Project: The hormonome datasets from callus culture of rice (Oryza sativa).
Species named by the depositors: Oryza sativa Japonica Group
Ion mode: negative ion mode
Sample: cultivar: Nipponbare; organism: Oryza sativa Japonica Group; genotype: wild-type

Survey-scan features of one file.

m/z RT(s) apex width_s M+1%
291.047 365 9.0e3 4 -
289.051 366 3.8e4 5 -
291.091 367 1.9e5 9 -
289.142 368 3.8e3 3 -
291.171 371 6.5e4 4 -
289.166 371 3.8e6 4 -
291.181 371 1.3e5 4 -
289.149 374 1.2e5 5 -
289.157 379 1.1e4 6 -
291.164 380 1.2e5 4 -
291.117 382 6.2e3 4 -
289.113 382 3.9e5 5 -
291.181 384 8.9e4 5 -
291.145 385 1.4e5 8 -
291.055 387 2.0e4 6 -
289.120 387 1.1e4 5 -
291.091 388 1.0e6 5 -
289.166 389 1.0e6 16 -
291.135 390 2.8e4 4 -
290.988 392 1.7e3 4 -
289.104 393 1.2e4 4 -
289.051 395 1.4e5 6 -
289.085 395 3.4e4 15 -
291.036 396 1.6e3 6 -
291.047 397 9.1e3 10 -
289.093 399 5.8e4 8 -
289.075 399 1.4e4 6 -
291.181 400 1.0e5 4 -
289.130 401 5.3e5 5 -
291.054 403 2.0e4 6 -
291.063 405 1.0e4 6 -
291.127 408 2.7e3 12 -
291.196 408 2.0e3 11 -
290.988 408 1.9e3 10 -
291.117 411 1.6e3 3 -
291.160 411 1.8e3 10 -
289.112 412 1.8e5 5 -
291.096 413 6.1e5 5 -
289.083 415 1.2e7 5 -
291.089 416 1.6e5 3 -
291.055 416 5.8e4 5 -
291.145 418 2.0e5 5 -
289.052 418 8.5e3 2 -
289.013 420 7.7e3 6 -
291.109 421 5.2e4 19 -
289.179 421 4.2e3 4 -
291.181 422 1.8e5 5 -
289.076 422 1.5e5 7 -
291.162 424 1.4e3 4 -
291.046 426 1.5e3 2 -
291.154 426 1.4e3 3 -
291.008 426 1.3e3 3 -
289.141 427 1.9e3 5 -
291.063 428 7.8e3 13 -
290.988 428 2.3e3 9 -
291.091 430 1.8e5 6 -
289.083 431 3.3e5 6 -
289.076 431 7.4e4 5 -
291.055 432 8.1e4 5 -
289.051 433 1.2e4 6 -
291.145 434 2.4e5 5 -
289.166 436 1.6e6 10 -
291.099 436 2.4e5 5 -
289.103 438 7.8e3 4 -
291.012 438 4.8e3 6 -
289.062 439 1.9e4 27 -
291.162 440 1.3e3 2 -
289.093 443 4.7e4 7 -
290.988 443 1.8e3 8 -
291.045 443 1.4e3 3 -
291.159 445 1.5e3 3 -
289.051 446 3.0e3 4 -
289.130 448 3.1e6 6 -
291.145 449 5.0e5 4 -
137.052 452 4.4e3 4 -
137.049 452 6.0e3 4 -
140.986 453 2.6e4 3 -
136.991 454 2.8e3 4 -
141.092 454 1.1e4 8 -
137.004 457 1.5e3 8 -
137.020 457 3.4e3 3 -
141.017 458 3.1e4 12 -
137.036 458 3.1e3 17 -
141.050 458 3.9e3 3 -
137.020 459 5.9e3 3 -
136.991 461 3.1e3 11 -
137.100 462 9.0e2 4 -
137.028 463 9.0e2 3 -
141.038 463 9.0e2 5 -
140.986 469 2.9e4 17 -
141.075 469 4.2e3 6 -
137.024 470 1.5e5 71 -
141.050 471 1.1e4 5 -
140.986 471 3.0e4 3 -
136.991 472 2.8e3 5 -
137.097 474 7.8e2 2 -
136.992 474 2.5e3 4 -
140.986 475 2.9e4 2 -
137.061 475 4.6e3 10 -
137.036 475 3.0e3 9 -
141.056 477 9.0e4 8 -
140.986 477 2.9e4 2 -
136.974 477 1.3e3 5 -
136.999 479 1.2e3 35 -
141.061 479 9.1e2 6 -
141.044 480 4.2e3 3 -
137.036 480 3.2e3 8 -
137.061 481 5.7e3 4 -
141.050 481 7.1e5 6 -
141.067 486 5.6e2 2 -
140.986 490 1.7e4 4 -
137.036 490 2.9e3 13 -
136.999 492 8.6e2 6 -
137.044 496 6.9e2 3 -
141.038 496 2.1e3 6 -
137.097 498 2.3e3 5 -
141.092 500 1.3e4 16 -
141.031 500 4.3e3 24 -
137.036 500 2.8e3 24 -
137.044 500 8.8e2 3 -
141.056 502 2.9e4 9 -
137.044 503 7.8e2 3 -
141.019 504 1.7e4 8 -
137.061 505 3.0e3 18 -
136.991 505 1.9e3 4 -
136.999 505 1.2e3 12 -
137.052 506 6.9e2 6 -
137.080 507 4.7e2 3 -
137.049 508 1.1e3 6 -
141.002 511 2.0e3 8 -
137.097 514 1.5e3 6 -
137.061 516 5.4e3 8 -
140.986 516 2.7e4 5 -
141.050 516 4.7e3 7 -
141.038 517 4.0e3 5 -
141.092 517 1.5e4 7 -
137.044 518 1.1e3 7 -
140.986 519 3.0e4 3 -
136.999 519 1.3e3 6 -
137.004 519 9.5e2 6 -
136.991 520 2.0e3 4 -
141.075 521 2.9e3 3 -
347.135 523 4.2e5 5 -
349.151 525 4.1e5 5 -
349.115 526 1.1e6 8 -
347.208 526 3.1e4 13 -
347.037 528 1.2e3 2 -
349.187 529 1.7e7 4 -
347.089 530 1.9e6 5 -
347.172 536 8.5e5 5 -
349.206 537 8.7e3 5 -
347.056 539 3.4e3 8 -
347.099 540 1.1e4 11 -
347.190 542 3.4e4 5 -
349.187 542 2.9e6 6 -
347.155 543 2.2e4 5 -
349.163 543 1.8e6 4 -
349.152 544 3.0e5 6 -
347.135 549 3.6e5 5 -
347.162 550 1.0e4 8 -
349.051 550 2.2e3 3 -
347.117 551 6.2e3 6 -
349.095 552 6.7e4 5 -
347.080 552 3.5e3 4 -
347.190 553 2.5e4 5 -
347.007 555 1.7e3 2 -
346.995 559 8.7e4 48 -
347.145 560 2.4e4 4 -
349.133 561 2.2e4 8 -
349.105 562 3.2e4 8 -
347.126 564 4.7e5 5 -
347.172 564 4.3e5 5 -
349.178 565 1.1e4 5 -
347.135 565 3.5e5 6 -
349.187 567 1.5e5 6 -
349.115 567 3.3e4 7 -
347.080 568 1.7e3 3 -
349.141 568 5.8e4 6 -
179.030 573 6.8e2 3 -
179.083 575 1.6e4 6 -
179.088 579 2.4e4 5 -
178.999 581 3.7e3 38 -
179.119 582 2.1e4 5 -
179.091 583 4.9e3 5 -
174.056 585 5.8e3 10 -
179.002 587 1.0e3 4 -
174.078 588 9.7e2 11 -
179.108 589 2.1e3 9 -
179.014 590 1.5e4 52 -
174.085 590 1.5e5 9 -
174.122 593 7.2e3 5 -
179.054 593 1.2e4 6 -
174.096 596 1.3e3 4 -
179.029 598 9.6e2 2 -
178.978 601 1.4e4 52 -
174.078 602 8.9e2 3 -
179.035 605 1.3e5 8 -
179.048 606 6.2e4 6 -
179.002 612 6.0e4 5 -
174.068 612 2.4e3 6 -
179.010 614 8.9e3 119 -
179.119 617 5.6e4 5 -
174.096 619 1.9e3 4 -
174.020 620 2.0e3 64 -
174.078 622 7.1e2 4 -
174.122 623 4.9e3 6 -
179.072 626 3.3e4 8 -
179.088 637 4.9e5 6 -
179.097 638 2.6e3 3 -
174.085 638 2.4e5 5 -
178.978 639 9.8e3 5 -
179.014 639 9.2e3 5 -
179.108 639 1.4e3 5 -
178.994 640 3.3e3 51 -
174.056 644 2.9e4 9 -
174.078 647 9.7e2 2 -
178.978 648 1.1e4 10 -
174.077 649 1.4e3 8 -
179.014 649 1.0e4 10 -
179.119 656 1.2e3 6 -
178.999 658 3.6e3 73 -
174.041 658 2.9e3 42 -
174.110 660 2.7e3 5 -
179.071 660 3.7e5 7 -
179.046 663 2.5e3 13 -
174.122 663 1.9e4 5 -
179.119 664 1.1e3 5 -
179.082 665 2.1e3 11 -
179.014 667 1.4e4 27 -
178.978 667 1.5e4 25 -
174.078 669 7.0e3 6 -
179.087 671 9.7e2 4 -
179.071 673 3.1e5 6 -
174.049 674 1.7e3 23 -
179.056 676 5.2e3 28 -
179.083 676 2.8e3 10 -
174.122 679 1.6e4 12 -
174.078 682 1.0e3 5 -
179.035 683 7.8e5 6 -
179.046 685 3.3e3 4 -
179.063 685 8.3e2 2 -
174.020 688 1.5e3 2 -
179.087 689 7.3e2 3 -
269.103 693 5.7e4 5 -
263.112 693 6.4e4 5 -
269.249 694 1.7e3 3 -
269.114 695 1.3e3 3 -
263.077 696 1.7e4 7 -
269.150 697 2.8e3 3 -
263.041 699 1.5e3 10 -
269.151 700 2.3e3 4 -
269.249 700 1.7e3 5 -
263.124 700 5.8e3 5 -
269.159 701 1.5e3 5 -
263.059 702 8.6e3 6 -
263.104 702 7.3e3 16 -
269.115 705 5.9e3 5 -
269.151 706 3.3e3 4 -
263.035 706 1.4e3 3 -
263.150 709 2.3e5 5 -
269.059 709 1.4e3 8 -
269.151 711 2.4e3 11 -
263.068 712 2.0e3 21 -
263.035 712 1.7e3 2 -
263.041 714 1.2e3 3 -
269.043 714 1.2e3 4 -
263.093 716 2.5e4 8 -
263.125 718 2.2e4 6 -
269.151 719 3.8e3 4 -
269.006 719 8.9e2 3 -
269.139 721 4.6e5 6 -
269.067 724 1.3e4 6 -
269.167 724 7.0e3 5 -
269.212 725 6.0e3 179 -
269.093 728 1.6e4 5 -
263.129 729 9.5e4 5 -
269.151 729 3.1e3 7 -
263.140 730 1.9e4 5 -
269.103 732 2.2e5 5 -
269.088 734 4.5e3 9 -
269.176 736 1.1e4 5 -
263.150 739 7.9e6 6 -
269.249 741 1.4e3 2 -
269.093 743 9.0e4 5 -
269.159 746 2.8e4 4 -
263.104 747 3.4e4 4 -
269.150 748 7.2e3 9 -
269.115 749 1.3e3 4 -
269.249 749 1.9e3 3 -
269.059 753 1.2e3 3 -
269.115 754 1.9e3 3 -
263.092 756 4.6e4 5 -
269.140 759 1.7e5 6 -
263.069 761 7.2e3 5 -
269.115 761 1.4e3 5 -
269.249 763 1.7e3 2 -
269.047 763 1.3e3 3 -
269.159 765 2.6e3 8 -
269.151 767 3.1e4 5 -
269.123 767 7.6e3 8 -
263.150 768 1.4e5 5 -
262.976 770 1.7e3 2 -
263.129 772 3.6e4 5 -
263.177 774 4.9e3 5 -
269.176 775 5.3e4 5 -
269.060 776 9.6e3 5 -
263.077 777 1.4e5 4 -
269.130 777 3.3e3 3 -
263.150 779 1.6e5 5 -
269.140 781 2.9e5 5 -
263.069 782 2.0e3 2 -
269.097 782 3.8e3 4 -
269.166 784 9.4e5 4 -
263.076 785 1.2e5 6 -
263.085 785 2.7e4 5 -
269.176 787 7.0e4 7 -
263.129 787 1.1e5 5 -
263.150 789 5.1e4 5 -
263.025 791 2.5e3 6 -
269.140 792 2.7e5 6 -
263.092 792 1.7e4 36 -
269.059 794 1.8e3 3 -
268.999 797 5.2e4 6 -
269.249 798 1.8e3 3 -
269.068 801 4.4e3 7 -
269.123 801 2.6e4 6 -
269.176 803 3.9e4 5 -
263.069 804 1.9e3 15 -
263.085 805 3.1e3 6 -
269.006 807 1.3e3 2 -
263.056 808 3.2e3 17 -
269.249 809 1.4e3 8 -
269.096 810 1.4e3 5 -
269.151 811 3.1e3 2 -
268.999 812 2.3e4 6 -
263.041 813 2.2e3 13 -
269.081 813 2.2e3 8 -
269.167 813 1.8e3 6 -
269.151 814 2.4e3 6 -
263.113 814 7.7e3 8 -
269.006 814 1.2e3 3 -
269.176 819 4.3e4 5 -
263.177 820 2.9e3 5 -
263.069 821 2.3e3 17 -
269.151 822 2.4e3 2 -
262.988 823 1.0e4 5 -
269.150 824 2.5e3 3 -
269.103 826 1.3e6 5 -
263.096 826 8.5e4 5 -
269.151 827 2.6e3 5 -
263.140 828 4.3e3 8 -
269.067 828 2.2e3 4 -
269.082 831 4.6e3 5 -
263.104 835 3.7e3 8 -
269.067 835 1.9e3 10 -
269.123 837 8.0e3 6 -
269.115 838 2.5e3 10 -
269.159 838 2.3e3 9 -
263.096 838 5.4e4 5 -
269.059 839 2.2e3 3 -
269.005 841 1.4e3 3 -
268.999 845 7.7e3 6 -
263.150 845 1.9e5 6 -
263.087 848 4.2e3 3 -
269.006 848 1.3e3 3 -
263.068 849 1.2e3 4 -
269.067 849 2.1e3 3 -
269.249 849 1.6e3 8 -
263.056 849 2.3e3 9 -
263.041 849 1.9e3 4 -
263.129 854 9.9e3 14 -
269.103 854 9.3e5 5 -
263.140 856 1.9e3 11 -
263.177 856 1.4e3 6 -
269.176 857 2.4e5 6 -
263.069 857 1.2e3 3 -
263.056 859 2.1e3 3 -
263.092 860 1.3e4 22 -
263.140 862 1.3e3 2 -
263.056 862 1.5e3 3 -
263.113 865 3.4e3 11 -
268.999 865 2.6e3 6 -
269.129 865 1.4e3 4 -
263.006 866 2.1e4 5 -
269.067 867 1.6e3 7 -
269.059 867 1.6e3 4 -
263.056 869 2.4e3 4 -
269.044 870 7.7e3 4 -
208.985 873 1.4e3 5 -
209.102 874 1.6e3 9 -
214.117 877 5.9e5 5 -
214.109 879 4.8e3 4 -
214.003 879 1.8e3 4 -
214.133 880 8.3e3 5 -
214.145 881 1.8e6 6 -
209.101 882 1.4e3 5 -
209.050 882 6.0e2 2 -
209.067 884 1.1e4 149 -
214.157 884 5.7e3 2 -
214.109 887 1.9e4 8 -
